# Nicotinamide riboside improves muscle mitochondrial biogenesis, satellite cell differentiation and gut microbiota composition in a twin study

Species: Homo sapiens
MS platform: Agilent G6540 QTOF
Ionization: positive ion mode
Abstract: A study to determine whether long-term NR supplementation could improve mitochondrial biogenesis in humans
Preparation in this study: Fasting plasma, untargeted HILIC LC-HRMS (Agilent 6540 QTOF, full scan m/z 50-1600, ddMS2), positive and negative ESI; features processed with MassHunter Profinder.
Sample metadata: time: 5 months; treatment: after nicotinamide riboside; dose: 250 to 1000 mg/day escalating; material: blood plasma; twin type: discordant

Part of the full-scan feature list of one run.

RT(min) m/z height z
2.07 243.206 6.9e2 -
2.07 428.382 6.5e2 -
2.07 806.567 4.5e2 -
2.08 180.102 9.0e2 -
2.08 301.139 7.7e2 -
2.08 153.101 4.3e2 -
2.08 290.285 4.2e2 -
2.08 520.280 3.8e2 -
2.09 358.207 9.2e2 -
2.09 248.093 9.0e2 -
2.09 159.150 7.9e2 -
2.09 959.609 4.8e2 -
2.09 218.078 3.7e2 -
2.10 551.211 2.1e3 1
2.10 310.166 1.6e3 -
2.10 112.050 8.7e2 -
2.10 378.176 8.6e2 -
2.10 333.301 7.6e2 -
2.10 518.263 7.3e2 -
2.10 319.281 5.8e2 -
2.10 365.346 5.0e2 -
2.10 675.677 4.3e2 -
2.10 279.164 4.0e2 -
2.10 518.318 3.8e2 -
2.11 193.143 7.0e2 -
2.11 147.076 6.3e2 -
2.11 247.109 4.5e2 -
2.11 462.318 4.0e2 -
2.11 197.130 3.8e2 -
2.12 126.066 1.3e3 -
2.12 572.456 4.2e2 -
2.13 148.042 6.8e2 -
2.13 391.341 5.9e2 -
2.13 364.307 5.3e2 -
2.13 672.529 4.2e2 -
2.14 229.200 6.2e2 -
2.14 120.102 5.1e2 -
2.14 334.138 4.2e2 -
2.14 334.300 3.9e2 -
2.15 516.249 9.9e2 -
2.15 314.179 8.6e2 -
2.15 378.325 7.1e2 -
2.15 274.164 5.4e2 -
2.15 181.169 4.2e2 -
2.15 213.197 3.8e2 -
2.15 236.939 3.7e2 -
2.16 955.577 1.2e3 -
2.16 522.257 1.1e3 1
2.16 243.288 1.0e3 -
2.16 977.558 6.6e2 -
2.16 567.183 5.1e2 -
2.16 498.404 4.0e2 -
2.16 79.989 3.7e2 -
2.17 227.174 1.4e3 -
2.17 199.131 8.2e2 -
2.17 541.450 6.7e2 -
2.17 365.342 5.6e2 -
2.17 170.129 5.2e2 -
2.17 710.205 4.8e2 -
2.18 659.512 5.2e2 -
2.18 394.315 4.5e2 -
2.18 277.199 4.3e2 -
2.18 601.466 3.9e2 -
2.18 287.167 3.8e2 -
2.19 144.102 1.1e3 -
2.19 156.113 5.4e2 -
2.19 347.312 5.2e2 -
2.19 333.144 5.0e2 -
2.19 931.575 4.3e2 -
2.20 245.187 1.1e3 -
2.20 644.498 6.7e2 -
2.20 195.148 6.1e2 -
2.21 384.347 1.5e3 -
2.21 492.249 5.7e2 -
2.21 340.354 5.2e2 -
2.21 408.333 4.0e2 -
2.21 436.283 3.8e2 -
2.22 428.337 1.0e3 1
2.22 230.138 8.0e2 -
2.22 484.406 4.8e2 -
2.22 154.097 4.7e2 -
2.22 174.127 4.5e2 -
2.23 702.536 5.7e2 -
2.23 227.210 4.8e2 -
2.24 498.258 6.8e2 -
2.24 224.129 4.5e2 -
2.24 398.374 4.0e2 -
2.25 312.326 1.1e3 -
2.25 271.093 9.6e2 -
2.25 251.154 6.0e2 -
2.25 193.143 6.0e2 -
2.25 309.295 5.3e2 -
2.25 528.431 3.9e2 -
2.26 122.054 8.7e2 -
2.26 522.356 7.4e2 -
2.26 319.284 5.4e2 -
2.27 227.171 1.2e3 -
2.27 299.137 8.4e2 -
2.27 181.133 6.0e2 -
2.27 251.181 5.7e2 -
2.28 90.091 1.3e3 -
2.28 452.277 1.2e3 -
2.28 226.178 7.6e2 -
2.28 195.186 6.4e2 -
2.28 213.141 4.2e2 -
2.28 680.339 3.8e2 -
2.29 109.076 7.3e2 -
2.29 679.512 5.1e2 -
2.29 172.097 4.9e2 -
2.29 155.119 4.4e2 -
2.30 299.140 7.4e2 -
2.30 302.199 3.8e2 -
2.31 644.493 6.7e2 -
2.31 322.285 6.1e2 -
2.31 440.383 5.6e2 -
2.31 111.055 5.1e2 -
2.31 316.323 4.1e2 -
2.31 352.327 4.0e2 -
2.32 288.290 2.0e3 -
2.32 538.538 5.7e2 -
2.32 136.050 4.5e2 -
2.33 664.457 1.3e3 -
2.33 494.811 6.9e2 -
2.33 282.281 5.9e2 -
2.33 488.278 5.7e2 -
2.33 283.173 5.1e2 -
2.33 364.147 4.5e2 -
2.33 145.076 4.5e2 -
2.33 182.984 4.2e2 -
2.34 214.183 5.1e2 -
2.34 116.082 5.0e2 -
2.35 466.299 1.1e3 -
2.35 266.223 1.0e3 -
2.35 325.202 5.8e2 -
2.35 672.521 4.4e2 -
2.35 162.129 4.3e2 -
2.35 601.471 4.2e2 -
2.35 746.560 3.9e2 -
2.35 245.195 3.9e2 -
2.36 250.145 1.4e3 -
2.37 513.420 8.7e2 -
2.37 628.498 8.6e2 -
2.37 521.272 4.1e2 -
2.38 688.520 6.1e2 -
2.38 312.157 5.1e2 -
2.38 139.050 5.1e2 -
2.38 309.300 5.0e2 -
2.39 227.174 9.8e2 -
2.39 239.148 7.2e2 -
2.39 557.442 6.1e2 -
2.39 199.180 5.2e2 -
2.39 270.155 4.5e2 -
2.40 262.253 6.6e2 -
2.41 168.123 8.7e2 -
2.41 242.222 6.6e2 -
2.41 396.359 6.2e2 -
2.41 213.143 4.4e2 -
2.41 171.150 4.4e2 -
2.41 181.169 4.4e2 -
2.42 428.340 7.6e2 -
2.43 378.323 6.9e2 -
2.44 408.332 5.2e2 -
2.45 237.232 6.5e2 -
2.45 289.293 5.3e2 -
2.45 523.282 4.0e2 -
2.46 326.144 6.6e2 -
2.46 494.812 6.4e2 -
2.46 290.287 5.0e2 -
2.46 498.399 4.7e2 -
2.46 234.223 4.4e2 -
2.46 759.574 4.3e2 -
2.46 672.525 3.8e2 -
2.47 257.222 8.3e2 -
2.47 146.117 6.4e2 -
2.47 150.127 5.1e2 -
2.47 150.111 4.4e2 -
2.47 429.342 4.4e2 -
2.47 659.513 4.1e2 -
2.47 74.096 4.0e2 -
2.48 227.172 1.0e3 -
2.48 199.127 6.7e2 -
2.48 782.572 4.2e2 -
2.48 354.342 4.1e2 -
2.48 524.375 4.0e2 -
2.49 604.383 5.1e2 -
2.49 141.958 4.6e2 -
2.51 466.315 8.4e2 -
2.51 158.118 6.6e2 -
2.51 347.316 6.3e2 -
2.51 195.148 5.9e2 -
2.51 172.956 4.0e2 -
2.52 262.250 6.5e2 -
2.52 316.324 6.0e2 -
2.52 448.308 5.4e2 -
2.52 158.069 4.5e2 -
2.52 454.375 3.9e2 -
2.53 488.296 6.6e2 -
2.53 449.303 5.6e2 -
2.53 283.176 5.4e2 -
2.53 365.345 4.8e2 -
